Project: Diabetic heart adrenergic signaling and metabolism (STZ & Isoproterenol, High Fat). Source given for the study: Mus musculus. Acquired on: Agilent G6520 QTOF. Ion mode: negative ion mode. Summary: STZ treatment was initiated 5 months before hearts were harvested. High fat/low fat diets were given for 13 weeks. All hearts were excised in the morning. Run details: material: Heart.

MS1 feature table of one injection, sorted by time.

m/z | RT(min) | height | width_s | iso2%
559.267 | 1.74 | 1.2e3 | 7 | -
497.231 | 1.74 | 1.1e3 | 9 | -
477.270 | 1.74 | 1.0e3 | 6 | -
523.243 | 1.74 | 1.0e3 | 5 | -
713.355 | 1.74 | 9.4e2 | 10 | -
607.356 | 1.74 | 9.1e2 | 9 | -
649.308 | 1.74 | 9.1e2 | 6 | -
511.262 | 1.74 | 9.1e2 | 14 | -
828.991 | 1.74 | 9.0e2 | 32 | -
173.959 | 1.74 | 8.7e2 | 67 | -
446.245 | 1.74 | 8.4e2 | 4 | -
659.326 | 1.74 | 7.9e2 | 11 | -
713.473 | 1.74 | 7.4e2 | 6 | -
679.339 | 1.74 | 7.4e2 | 6 | -
687.329 | 1.74 | 7.1e2 | 32 | -
747.355 | 1.74 | 7.0e2 | 17 | -
481.226 | 1.74 | 6.9e2 | 7 | -
445.220 | 1.76 | 1.2e3 | 7 | -
180.930 | 1.76 | 1.1e3 | 14 | -
555.264 | 1.76 | 1.1e3 | 5 | -
519.115 | 1.76 | 9.6e2 | 6 | -
483.220 | 1.76 | 9.3e2 | 15 | -
439.173 | 1.76 | 9.2e2 | 15 | -
164.980 | 1.76 | 8.6e2 | 10 | -
539.261 | 1.76 | 8.6e2 | 12 | -
577.280 | 1.76 | 8.4e2 | 11 | -
583.291 | 1.76 | 8.4e2 | 10 | -
715.348 | 1.76 | 8.4e2 | 17 | -
595.285 | 1.76 | 8.1e2 | 13 | -
567.273 | 1.76 | 7.8e2 | 8 | -
693.331 | 1.76 | 7.4e2 | 10 | -
261.127 | 1.76 | 7.0e2 | 13 | -
246.900 | 1.78 | 1.2e3 | 14 | -
181.001 | 1.78 | 7.7e2 | 9 | -
537.242 | 1.78 | 7.7e2 | 11 | -
315.121 | 1.78 | 7.2e2 | 8 | -
488.279 | 1.79 | 1.4e3 | 14 | -
219.848 | 1.79 | 7.4e2 | 15 | -
966.001 | 1.81 | 1.4e3 | 20 | -
160.843 | 1.81 | 1.3e3 | 22 | -
